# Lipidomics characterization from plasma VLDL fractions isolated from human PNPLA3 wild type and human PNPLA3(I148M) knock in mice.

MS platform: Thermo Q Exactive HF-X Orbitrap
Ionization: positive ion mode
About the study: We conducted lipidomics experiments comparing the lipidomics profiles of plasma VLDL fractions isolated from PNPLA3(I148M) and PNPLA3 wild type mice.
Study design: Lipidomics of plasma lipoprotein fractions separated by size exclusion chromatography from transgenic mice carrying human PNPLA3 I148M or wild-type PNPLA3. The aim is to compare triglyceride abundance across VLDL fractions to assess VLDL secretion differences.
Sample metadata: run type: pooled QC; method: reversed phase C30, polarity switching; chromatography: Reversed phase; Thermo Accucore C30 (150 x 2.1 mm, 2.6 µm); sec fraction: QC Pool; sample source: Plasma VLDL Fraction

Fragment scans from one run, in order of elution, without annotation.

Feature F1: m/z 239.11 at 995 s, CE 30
(52.12,427)  (62.93,380)  (66.01,401)  (71.01,390)  (96.20,413)  (119.03,501)  (131.36,463)  (146.58,420)  (155.41,426)  (225.33,999)

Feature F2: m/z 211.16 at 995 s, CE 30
(58.86,788)  (62.49,798)  (65.35,834)  (68.21,999)  (74.01,878)  (85.95,801)  (89.46,808)  (89.76,874)  (91.07,936)  (115.39,869)

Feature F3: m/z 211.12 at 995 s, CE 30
(59.60,767)  (65.32,884)  (70.82,999)  (70.87,809)  (71.01,788)  (80.65,912)  (120.42,845)  (170.06,814)  (192.57,794)  (196.91,767)

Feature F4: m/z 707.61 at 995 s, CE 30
(65.47,445)  (68.17,422)  (71.04,413)  (71.72,347)  (102.10,411)  (107.62,336)  (133.10,344)  (222.08,999)  (222.09,782)  (301.48,518)

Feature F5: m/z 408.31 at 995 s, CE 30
(62.73,468)  (65.29,479)  (67.96,522)  (77.11,466)  (101.72,467)  (113.23,466)  (170.61,589)  (217.95,523)  (301.48,879)  (301.50,999)

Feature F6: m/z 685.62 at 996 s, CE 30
(53.53,389)  (57.76,380)  (135.83,374)  (194.40,367)  (213.88,367)  (223.93,999)  (280.31,402)  (301.49,450)  (329.49,377)  (472.67,378)

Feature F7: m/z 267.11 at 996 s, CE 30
(51.89,221)  (52.42,224)  (62.39,311)  (62.46,236)  (70.44,263)  (70.59,221)  (87.82,220)  (177.79,224)  (196.86,222)  (222.39,999)

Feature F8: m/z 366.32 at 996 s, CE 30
(57.72,225)  (62.48,229)  (65.01,248)  (65.01,252)  (67.69,236)  (70.55,224)  (109.04,250)  (115.27,242)  (221.67,999)  (301.49,312)

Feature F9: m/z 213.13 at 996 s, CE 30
(56.21,825)  (60.67,795)  (63.05,904)  (63.12,999)  (68.33,948)  (69.54,752)  (91.51,800)  (92.60,950)  (102.11,884)  (107.89,768)

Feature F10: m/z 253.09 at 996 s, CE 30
(65.39,232)  (65.41,249)  (68.05,337)  (70.95,287)  (71.67,252)  (77.26,276)  (88.39,278)  (118.23,236)  (222.97,999)  (231.35,228)

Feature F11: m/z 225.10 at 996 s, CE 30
(56.45,999)  (58.11,833)  (60.67,744)  (68.07,774)  (73.99,878)  (77.21,829)  (84.33,878)  (88.36,767)  (155.31,759)  (219.17,831)

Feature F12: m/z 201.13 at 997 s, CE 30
(51.06,824)  (62.88,770)  (65.41,817)  (70.88,999)  (70.96,794)  (77.28,898)  (80.59,716)  (88.21,741)  (176.14,783)  (195.88,745)

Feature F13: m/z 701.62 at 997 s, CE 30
(56.64,490)  (68.15,616)  (102.10,520)  (110.25,501)  (149.06,540)  (224.83,609)  (224.85,999)  (409.16,502)  (434.36,528)  (683.07,506)

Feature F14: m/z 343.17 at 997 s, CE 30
(65.49,497)  (70.79,568)  (102.11,514)  (111.27,527)  (141.57,532)  (146.77,554)  (206.13,577)  (223.26,781)  (223.27,999)  (242.78,544)

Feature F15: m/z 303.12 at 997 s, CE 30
(56.90,503)  (62.82,487)  (77.08,512)  (88.02,541)  (92.72,505)  (133.45,530)  (190.49,504)  (218.24,490)  (224.92,999)  (224.93,735)

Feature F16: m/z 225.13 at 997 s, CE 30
(52.40,664)  (52.83,670)  (63.40,622)  (68.75,604)  (71.50,608)  (74.58,641)  (74.62,675)  (91.08,814)  (224.91,999)  (224.92,658)

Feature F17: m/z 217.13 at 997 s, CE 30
(62.90,936)  (62.95,879)  (65.47,954)  (65.48,994)  (68.14,872)  (68.17,899)  (71.04,999)  (74.06,845)  (80.89,850)  (102.31,965)

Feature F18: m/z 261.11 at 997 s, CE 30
(58.63,330)  (62.89,348)  (141.69,330)  (196.27,338)  (198.84,337)  (203.58,360)  (211.34,375)  (224.23,999)  (244.23,311)  (246.72,347)

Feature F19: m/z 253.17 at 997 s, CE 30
(68.11,308)  (73.77,268)  (74.05,251)  (77.28,322)  (117.18,291)  (157.17,291)  (222.74,999)  (232.36,273)  (234.69,263)  (249.11,283)

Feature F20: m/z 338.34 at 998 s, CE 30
(53.89,372)  (62.61,367)  (68.66,405)  (90.10,353)  (109.01,357)  (222.73,999)  (222.74,502)  (260.47,360)  (301.49,712)  (311.43,389)

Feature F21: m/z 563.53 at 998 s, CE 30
(71.05,610)  (76.47,474)  (133.56,490)  (219.88,482)  (224.55,999)  (245.31,464)  (274.52,469)  (369.62,494)  (390.41,549)  (512.54,473)

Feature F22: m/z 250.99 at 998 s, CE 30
(65.32,173)  (67.41,165)  (77.30,183)  (92.16,165)  (93.87,207)  (98.78,188)  (100.27,164)  (102.10,171)  (187.21,179)  (221.80,999)

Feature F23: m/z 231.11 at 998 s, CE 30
(58.28,488)  (70.88,494)  (73.77,556)  (74.15,494)  (80.41,521)  (88.03,495)  (91.01,528)  (175.77,503)  (217.18,485)  (225.39,999)

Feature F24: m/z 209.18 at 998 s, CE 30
(65.52,817)  (68.21,791)  (68.23,811)  (70.98,964)  (71.08,996)  (71.14,846)  (77.46,999)  (104.01,799)  (105.55,859)  (160.93,765)

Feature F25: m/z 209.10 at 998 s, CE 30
(62.78,803)  (63.29,757)  (65.47,834)  (67.98,999)  (81.17,747)  (81.71,768)  (135.70,789)  (142.65,752)  (186.04,890)  (209.15,880)

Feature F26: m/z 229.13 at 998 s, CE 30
(68.61,580)  (68.70,551)  (71.52,559)  (75.74,553)  (125.43,634)  (139.84,598)  (175.22,605)  (198.62,602)  (220.16,697)  (224.81,999)

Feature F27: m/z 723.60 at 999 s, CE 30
(62.89,483)  (65.51,483)  (91.57,482)  (96.10,499)  (140.78,547)  (156.71,489)  (225.59,999)  (234.81,485)  (367.44,589)  (399.99,471)

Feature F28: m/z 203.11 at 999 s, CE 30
(58.13,845)  (62.86,906)  (65.32,844)  (65.40,865)  (67.09,839)  (70.92,999)  (70.97,958)  (77.27,933)  (102.29,855)  (135.35,923)

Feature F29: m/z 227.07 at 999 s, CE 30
(61.26,260)  (67.93,264)  (74.00,300)  (77.32,294)  (99.62,261)  (124.10,278)  (132.01,267)  (141.08,261)  (161.72,267)  (224.68,999)

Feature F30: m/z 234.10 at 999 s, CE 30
(60.42,231)  (62.85,241)  (62.86,312)  (70.92,220)  (74.01,244)  (74.11,225)  (77.37,212)  (87.70,220)  (102.16,216)  (221.57,999)

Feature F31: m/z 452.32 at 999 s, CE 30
(61.03,199)  (78.02,215)  (210.37,185)  (217.01,185)  (221.54,263)  (221.56,999)  (301.49,275)  (327.18,196)  (353.85,186)  (395.44,184)

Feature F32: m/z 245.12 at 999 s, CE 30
(51.38,869)  (55.73,872)  (62.65,842)  (62.99,999)  (65.47,891)  (68.19,829)  (75.68,904)  (104.82,871)  (121.67,787)  (142.78,782)

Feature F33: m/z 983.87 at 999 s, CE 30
(68.00,355)  (71.00,356)  (71.02,351)  (116.38,316)  (222.89,999)  (222.90,575)  (372.70,329)  (377.68,355)  (810.60,314)  (950.69,435)

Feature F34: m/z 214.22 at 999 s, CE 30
(60.27,730)  (60.34,874)  (62.68,735)  (62.71,769)  (62.79,784)  (65.38,817)  (77.11,997)  (80.06,999)  (148.52,848)  (167.42,803)

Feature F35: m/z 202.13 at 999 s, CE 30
(50.52,807)  (55.82,923)  (63.36,763)  (65.77,810)  (82.38,872)  (90.34,889)  (93.62,863)  (116.08,999)  (151.43,883)

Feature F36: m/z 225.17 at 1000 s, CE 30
(59.75,697)  (62.16,751)  (74.00,999)  (77.26,770)  (100.14,774)  (102.10,850)  (132.35,786)

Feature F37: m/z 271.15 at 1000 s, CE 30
(60.47,216)  (65.43,225)  (68.04,258)  (70.99,232)  (74.04,238)  (108.54,220)  (109.06,229)  (113.37,256)  (213.23,239)  (222.60,999)

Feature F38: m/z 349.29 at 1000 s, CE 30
(62.84,607)  (68.08,675)  (141.36,639)  (148.86,599)  (153.00,622)  (153.97,754)  (171.60,636)  (176.88,629)  (225.12,632)  (225.16,999)

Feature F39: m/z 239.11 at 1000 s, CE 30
(65.07,845)  (65.52,941)  (65.54,869)  (65.62,825)  (71.09,881)  (99.76,999)  (123.62,930)  (132.79,841)  (140.97,931)  (186.93,918)

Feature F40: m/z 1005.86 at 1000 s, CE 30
(91.74,278)  (107.21,278)  (109.60,294)  (141.72,300)  (221.92,999)  (301.48,317)  (301.50,348)  (451.37,311)  (712.79,331)  (927.53,275)

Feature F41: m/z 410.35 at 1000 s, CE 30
(62.85,485)  (65.37,452)  (68.05,501)  (77.20,459)  (82.53,503)  (88.21,523)  (107.29,504)  (121.23,474)  (301.48,999)  (309.41,451)

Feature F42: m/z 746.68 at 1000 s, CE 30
(58.69,261)  (68.63,324)  (71.54,273)  (86.01,310)  (193.55,264)  (221.53,330)  (301.49,999)  (352.23,270)  (354.79,310)  (361.16,291)

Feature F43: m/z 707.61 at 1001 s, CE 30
(52.47,526)  (60.47,502)  (65.49,572)  (127.54,496)  (225.33,945)  (225.34,999)  (296.83,504)  (414.49,523)  (443.41,610)  (580.55,557)

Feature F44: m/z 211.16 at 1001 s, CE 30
(62.84,847)  (62.96,859)  (65.54,942)  (68.20,949)  (70.92,999)  (85.86,947)  (121.13,829)  (161.41,835)  (164.49,966)  (183.81,983)

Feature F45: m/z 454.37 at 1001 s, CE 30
(63.43,333)  (95.17,345)  (125.94,300)  (131.64,317)  (149.48,302)  (221.53,999)  (221.55,911)  (260.26,362)  (301.48,508)  (348.04,340)

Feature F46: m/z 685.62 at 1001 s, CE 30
(52.55,205)  (70.37,200)  (91.13,211)  (222.08,999)  (269.86,205)  (292.14,204)  (301.48,240)  (402.91,248)  (500.53,204)  (628.59,216)

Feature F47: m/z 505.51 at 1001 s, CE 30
(57.30,180)  (94.55,178)  (221.19,259)  (221.20,999)  (221.21,205)  (253.72,175)  (259.03,173)  (293.90,173)  (301.49,285)  (321.19,175)

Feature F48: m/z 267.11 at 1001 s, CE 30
(59.80,348)  (65.46,384)  (65.48,387)  (68.04,322)  (115.56,317)  (119.54,327)  (159.90,327)  (213.31,354)  (217.85,345)  (224.23,999)

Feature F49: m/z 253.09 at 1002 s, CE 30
(62.95,256)  (65.03,260)  (66.04,254)  (78.94,270)  (100.82,235)  (110.66,234)  (122.75,246)  (166.98,269)  (167.95,249)  (222.39,999)

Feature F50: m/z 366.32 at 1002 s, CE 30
(50.51,236)  (62.91,226)  (73.93,240)  (80.79,247)  (84.53,284)  (87.35,227)  (146.03,235)  (221.67,999)  (301.48,374)  (343.22,261)

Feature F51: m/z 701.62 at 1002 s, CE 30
(65.52,324)  (99.22,279)  (103.90,298)  (106.86,293)  (119.63,314)  (132.80,275)  (222.97,999)  (301.48,298)  (301.55,282)  (648.12,317)

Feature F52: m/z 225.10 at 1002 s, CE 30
(62.80,771)  (68.08,935)  (70.93,731)  (71.12,720)  (80.71,999)  (80.73,746)  (80.73,750)  (81.74,831)  (115.27,832)  (166.09,752)

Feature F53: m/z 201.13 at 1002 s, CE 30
(62.89,960)  (65.36,874)  (65.41,993)  (65.41,841)  (68.11,940)  (68.13,900)  (73.99,911)  (88.44,892)  (127.61,838)  (168.74,999)

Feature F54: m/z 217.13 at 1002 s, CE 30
(63.62,925)  (65.37,999)  (77.23,838)  (88.47,957)  (112.14,822)  (131.87,944)  (141.29,824)  (149.70,974)  (161.21,912)  (191.92,912)

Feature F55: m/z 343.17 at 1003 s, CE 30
(58.96,297)  (70.98,302)  (91.08,294)  (94.82,296)  (102.10,370)  (108.11,308)  (223.26,999)  (223.28,459)  (302.43,289)  (318.68,310)

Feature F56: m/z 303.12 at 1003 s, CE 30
(54.93,455)  (59.33,490)  (62.70,473)  (65.29,506)  (71.32,468)  (72.46,509)  (100.48,483)  (180.92,510)  (246.26,483)  (301.50,999)

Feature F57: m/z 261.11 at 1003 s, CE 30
(65.36,758)  (68.05,602)  (68.05,768)  (69.43,602)  (70.89,707)  (70.92,867)  (102.64,585)  (118.18,604)  (224.92,760)  (224.93,999)

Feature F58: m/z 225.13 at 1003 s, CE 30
(51.41,780)  (53.41,783)  (54.41,844)  (62.48,999)  (68.02,960)  (93.86,787)  (120.04,806)  (161.26,812)

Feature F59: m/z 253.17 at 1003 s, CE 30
(58.69,832)  (63.38,696)  (68.61,747)  (68.72,805)  (77.98,639)  (83.45,613)  (152.04,607)  (224.21,779)  (224.22,999)  (238.04,613)

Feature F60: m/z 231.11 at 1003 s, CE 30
(63.63,124)  (68.20,134)  (68.22,156)  (68.28,128)  (68.30,150)  (71.15,155)  (101.11,136)  (102.53,131)  (145.25,130)  (220.92,999)

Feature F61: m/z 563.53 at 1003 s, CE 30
(54.38,331)  (62.74,334)  (62.92,365)  (63.36,330)  (68.12,404)  (77.28,341)  (88.47,332)  (115.10,343)  (224.56,999)  (492.47,360)

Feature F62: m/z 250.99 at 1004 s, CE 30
(62.27,177)  (68.13,230)  (74.04,180)  (92.82,192)  (97.63,201)  (130.87,191)  (203.15,183)  (221.80,999)  (232.51,197)  (249.31,189)

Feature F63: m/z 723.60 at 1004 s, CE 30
(62.97,483)  (65.27,545)  (65.45,507)  (65.48,519)  (71.05,606)  (77.34,564)  (159.92,538)  (225.40,999)  (348.92,491)  (370.37,495)

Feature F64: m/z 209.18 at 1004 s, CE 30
(51.80,899)  (63.00,865)  (65.54,841)  (65.58,918)  (70.82,893)  (115.81,999)  (144.44,952)

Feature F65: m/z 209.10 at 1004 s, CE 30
(60.96,853)  (77.35,936)  (84.35,843)  (107.56,952)  (114.71,999)  (123.53,874)  (137.15,908)  (143.14,950)  (153.97,883)  (165.65,951)

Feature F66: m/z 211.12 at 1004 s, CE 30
(60.66,736)  (63.38,769)  (63.39,721)  (65.90,810)  (65.93,822)  (65.94,723)  (68.65,999)  (71.55,854)  (74.80,796)  (77.96,782)

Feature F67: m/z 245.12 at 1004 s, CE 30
(52.43,719)  (62.94,731)  (68.37,681)  (77.29,827)  (80.79,798)  (145.81,719)  (161.23,717)  (170.84,698)  (225.59,999)  (228.65,705)

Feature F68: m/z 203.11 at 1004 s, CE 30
(50.46,880)  (50.86,972)  (53.43,834)  (58.20,999)  (60.53,921)  (64.92,882)  (71.10,944)  (94.42,903)  (97.15,899)  (102.37,887)

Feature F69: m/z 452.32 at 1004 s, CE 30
(55.54,514)  (81.08,460)  (99.89,568)  (102.10,629)  (103.76,445)  (109.22,553)  (138.64,505)  (147.70,559)  (159.13,718)  (224.82,999)

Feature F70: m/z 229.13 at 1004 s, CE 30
(62.73,460)  (65.27,471)  (65.33,449)  (67.99,480)  (69.60,453)  (73.76,467)  (102.09,550)  (102.09,517)  (130.92,504)  (225.56,999)

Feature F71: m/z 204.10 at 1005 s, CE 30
(65.99,999)  (68.68,825)  (71.20,901)  (71.55,884)  (73.37,855)  (81.73,944)  (82.88,851)  (102.47,926)  (129.98,863)  (142.18,850)

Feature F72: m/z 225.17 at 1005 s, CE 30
(65.43,359)  (65.51,356)  (65.51,381)  (86.20,355)  (101.13,352)  (143.94,416)  (147.28,340)  (153.24,344)  (222.89,999)  (222.90,581)

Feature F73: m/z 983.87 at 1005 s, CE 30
(76.06,352)  (77.24,364)  (84.39,374)  (100.13,348)  (102.09,360)  (111.19,367)  (130.97,357)  (225.24,999)  (235.02,416)  (487.71,458)

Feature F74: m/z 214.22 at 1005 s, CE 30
(51.03,727)  (65.25,919)  (77.21,726)  (84.44,890)  (85.37,744)  (97.29,926)  (134.77,999)  (148.35,804)  (155.64,761)  (207.81,759)

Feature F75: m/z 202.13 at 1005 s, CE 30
(55.97,693)  (58.77,756)  (61.01,726)  (61.63,728)  (64.91,789)  (68.73,999)  (71.33,732)  (115.58,714)  (141.53,658)

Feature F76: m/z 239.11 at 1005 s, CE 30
(57.84,326)  (67.25,333)  (76.48,399)  (80.93,382)  (128.56,355)  (146.09,431)  (182.15,342)  (190.24,360)  (223.84,354)  (223.85,999)

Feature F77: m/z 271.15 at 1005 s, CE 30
(62.80,399)  (62.85,432)  (65.39,427)  (65.43,419)  (77.25,389)  (84.42,405)  (88.45,397)  (225.16,999)  (251.29,446)  (252.95,392)

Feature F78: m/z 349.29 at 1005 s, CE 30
(61.64,435)  (65.26,463)  (65.32,463)  (68.02,490)  (70.88,425)  (97.16,466)  (169.96,477)  (225.33,999)  (228.86,440)  (273.96,455)

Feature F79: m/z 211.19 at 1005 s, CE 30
(50.24,738)  (68.78,726)  (71.50,999)  (73.70,776)  (73.77,819)  (86.39,833)  (100.47,739)  (103.20,787)  (114.53,873)  (161.48,801)

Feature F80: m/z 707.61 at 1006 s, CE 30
(58.02,260)  (61.79,283)  (81.25,289)  (174.60,258)  (178.54,262)  (215.04,282)  (301.49,999)  (359.68,326)  (392.76,273)  (408.57,332)

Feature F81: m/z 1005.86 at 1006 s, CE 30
(70.73,252)  (77.03,275)  (84.86,245)  (221.92,999)  (298.57,247)  (301.49,360)  (503.62,256)  (680.63,286)  (684.73,247)  (853.99,245)

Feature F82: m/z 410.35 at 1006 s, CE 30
(50.95,363)  (71.63,361)  (87.59,360)  (102.10,371)  (115.67,379)  (148.04,355)  (149.75,394)  (182.41,337)  (210.72,357)  (224.87,999)

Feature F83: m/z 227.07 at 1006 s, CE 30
(62.64,920)  (80.25,835)  (80.39,983)  (81.91,862)  (88.04,999)  (103.02,830)  (139.23,897)  (199.08,909)  (214.21,792)  (217.00,949)

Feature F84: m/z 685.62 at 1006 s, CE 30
(62.88,585)  (80.66,573)  (158.62,544)  (173.09,549)  (225.34,999)  (229.18,568)  (283.29,575)  (419.04,630)  (505.68,546)  (629.16,584)

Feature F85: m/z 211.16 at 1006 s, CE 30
(69.84,854)  (74.27,825)  (92.58,986)  (101.56,824)  (117.55,886)  (126.76,835)  (135.46,843)  (168.86,886)  (187.12,870)  (187.93,999)

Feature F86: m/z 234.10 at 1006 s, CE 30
(56.90,403)  (63.41,518)  (63.41,514)  (71.58,703)  (142.63,508)  (153.91,550)  (193.72,494)  (195.86,467)  (224.67,999)

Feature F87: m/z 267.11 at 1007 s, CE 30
(63.00,197)  (65.52,210)  (65.55,184)  (74.69,192)  (77.49,199)  (92.71,206)  (102.40,251)  (106.33,207)  (125.68,197)  (222.08,999)

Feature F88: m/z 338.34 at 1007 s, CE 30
(67.18,392)  (71.54,435)  (80.14,391)  (106.08,381)  (166.67,410)  (210.50,388)  (222.73,999)  (222.74,718)  (228.07,427)  (301.49,660)

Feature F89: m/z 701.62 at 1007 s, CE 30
(68.12,333)  (68.12,369)  (71.05,363)  (74.10,330)  (77.43,324)  (89.19,341)  (92.73,321)  (133.51,320)  (224.23,999)  (387.78,332)

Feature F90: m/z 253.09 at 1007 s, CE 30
(62.63,208)  (62.83,220)  (70.93,238)  (78.51,257)  (120.04,203)  (135.31,206)  (145.98,246)  (177.51,229)  (222.39,999)  (252.87,234)

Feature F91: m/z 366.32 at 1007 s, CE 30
(65.44,331)  (68.14,327)  (68.14,394)  (135.52,322)  (187.22,369)  (221.67,999)  (221.69,488)  (281.57,323)  (301.48,530)  (334.24,342)

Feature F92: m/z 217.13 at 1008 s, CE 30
(62.93,744)  (64.56,741)  (65.32,999)  (65.48,824)  (65.50,741)  (66.98,781)  (68.12,975)  (68.14,887)  (71.02,781)  (80.76,868)

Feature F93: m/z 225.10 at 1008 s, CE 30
(68.14,248)  (71.82,231)  (84.46,245)  (97.81,226)  (107.46,230)  (146.90,227)  (150.79,253)  (174.25,235)  (215.39,251)  (222.97,999)

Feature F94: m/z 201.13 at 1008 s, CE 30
(53.99,675)  (65.35,723)  (65.41,854)  (68.13,932)  (68.18,756)  (74.11,999)  (80.75,796)  (124.95,809)  (141.25,713)  (194.41,783)

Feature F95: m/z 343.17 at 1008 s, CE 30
(60.51,432)  (77.66,479)  (84.35,421)  (95.31,432)  (123.74,551)  (134.55,472)  (212.23,452)  (266.73,481)  (301.49,999)  (336.79,456)

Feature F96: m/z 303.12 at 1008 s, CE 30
(60.99,378)  (63.40,457)  (71.68,374)  (73.09,374)  (133.60,428)  (173.61,375)  (223.25,999)  (223.27,621)  (243.12,411)  (301.49,506)

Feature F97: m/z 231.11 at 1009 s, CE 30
(65.41,319)  (65.43,264)  (68.86,271)  (72.68,267)  (73.96,320)  (92.12,286)  (97.31,265)  (113.28,368)  (222.59,999)  (224.70,275)

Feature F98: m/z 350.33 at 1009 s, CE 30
(65.43,332)  (68.05,365)  (70.99,324)  (84.50,327)  (93.61,320)  (182.12,328)  (184.20,388)  (207.91,391)  (224.05,999)  (301.48,429)

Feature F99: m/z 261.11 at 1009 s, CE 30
(54.57,486)  (70.99,513)  (77.24,482)  (77.26,555)  (95.68,486)  (102.10,554)  (118.03,491)  (129.73,581)  (133.66,545)  (224.22,999)

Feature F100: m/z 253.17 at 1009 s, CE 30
(57.26,893)  (60.20,801)  (62.75,768)  (65.32,804)  (68.00,938)  (68.03,831)  (73.91,999)  (80.59,899)  (88.37,788)  (217.73,799)

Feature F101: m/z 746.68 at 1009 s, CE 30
(65.92,618)  (68.71,562)  (100.83,542)  (133.02,536)  (301.48,999)  (301.50,903)  (374.11,497)  (447.80,556)  (553.56,503)  (574.72,507)

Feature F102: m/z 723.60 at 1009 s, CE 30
(62.94,484)  (68.27,621)  (71.03,496)  (84.53,598)  (103.82,552)  (180.39,509)  (224.55,999)  (301.49,835)  (381.18,597)  (519.31,555)

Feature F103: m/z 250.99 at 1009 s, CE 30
(53.74,121)  (62.93,125)  (65.39,130)  (68.12,125)  (74.15,139)  (74.18,125)  (77.43,127)  (135.10,121)  (140.55,125)  (220.92,999)

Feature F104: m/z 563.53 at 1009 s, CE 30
(52.68,160)  (62.90,187)  (65.52,178)  (68.14,172)  (102.10,164)  (107.55,163)  (183.89,161)  (220.80,999)  (301.49,409)  (393.49,167)

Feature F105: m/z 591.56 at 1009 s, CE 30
(68.82,168)  (71.60,136)  (74.78,150)  (74.94,132)  (220.80,999)  (220.81,222)  (301.48,158)  (301.49,284)  (408.25,152)  (494.39,141)

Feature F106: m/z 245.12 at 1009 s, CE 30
(62.99,539)  (65.43,461)  (68.13,482)  (70.99,550)  (71.02,478)  (95.63,487)  (99.57,450)  (127.29,496)  (148.80,458)  (225.40,999)

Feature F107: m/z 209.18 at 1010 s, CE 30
(60.42,870)  (62.94,900)  (63.01,977)  (65.01,980)  (65.49,945)  (65.55,914)  (68.26,999)  (75.73,899)  (76.88,823)  (79.50,896)

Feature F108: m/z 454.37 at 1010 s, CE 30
(65.29,529)  (73.96,559)  (77.07,529)  (78.39,529)  (90.26,565)  (108.29,561)  (197.93,523)  (225.40,999)  (279.61,525)  (379.20,551)

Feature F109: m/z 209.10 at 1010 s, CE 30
(53.59,924)  (55.13,923)  (55.73,979)  (61.25,965)  (63.20,985)  (102.10,953)  (148.40,984)  (178.10,999)  (203.93,998)  (206.82,978)

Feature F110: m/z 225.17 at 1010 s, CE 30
(62.90,889)  (65.40,850)  (68.12,857)  (74.06,999)  (88.41,846)  (91.38,908)  (95.35,912)  (97.66,842)  (116.80,906)  (209.77,947)

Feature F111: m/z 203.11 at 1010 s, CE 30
(65.38,999)  (65.48,777)  (68.14,908)  (68.16,785)  (70.98,774)  (77.39,735)  (92.21,752)  (132.65,748)  (135.40,940)  (180.08,776)

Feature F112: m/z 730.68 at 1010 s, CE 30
(62.79,579)  (62.81,539)  (70.66,542)  (77.17,628)  (84.35,524)  (91.79,556)  (225.33,596)  (225.34,999)  (301.49,551)  (483.60,552)

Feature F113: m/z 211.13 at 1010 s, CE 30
(60.66,869)  (63.41,999)  (64.01,933)  (65.39,884)  (68.58,867)  (68.63,978)  (69.14,888)  (81.40,862)  (98.68,879)  (161.20,927)

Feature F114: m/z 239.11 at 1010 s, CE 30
(62.92,315)  (65.43,346)  (71.07,372)  (92.36,372)  (98.91,314)  (105.66,351)  (112.15,331)  (146.17,351)  (165.62,320)  (222.89,999)

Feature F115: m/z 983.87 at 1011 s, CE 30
(68.06,717)  (70.93,562)  (92.50,574)  (206.13,615)  (225.62,999)  (245.55,591)  (283.34,634)  (306.81,609)  (308.41,544)  (322.55,555)

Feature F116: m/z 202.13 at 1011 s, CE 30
(51.23,934)  (54.10,844)  (62.53,834)  (62.71,934)  (62.80,799)  (70.87,979)  (81.74,999)  (145.12,992)  (183.72,856)

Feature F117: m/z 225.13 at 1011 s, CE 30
(63.49,555)  (65.84,543)  (68.62,591)  (72.99,603)  (75.06,554)  (144.93,575)  (165.26,539)  (198.04,636)  (224.91,999)  (224.92,681)

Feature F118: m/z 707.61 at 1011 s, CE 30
(62.94,365)  (62.94,374)  (63.09,360)  (65.49,339)  (90.66,372)  (118.90,357)  (223.84,999)  (301.50,481)  (387.38,404)  (613.27,454)
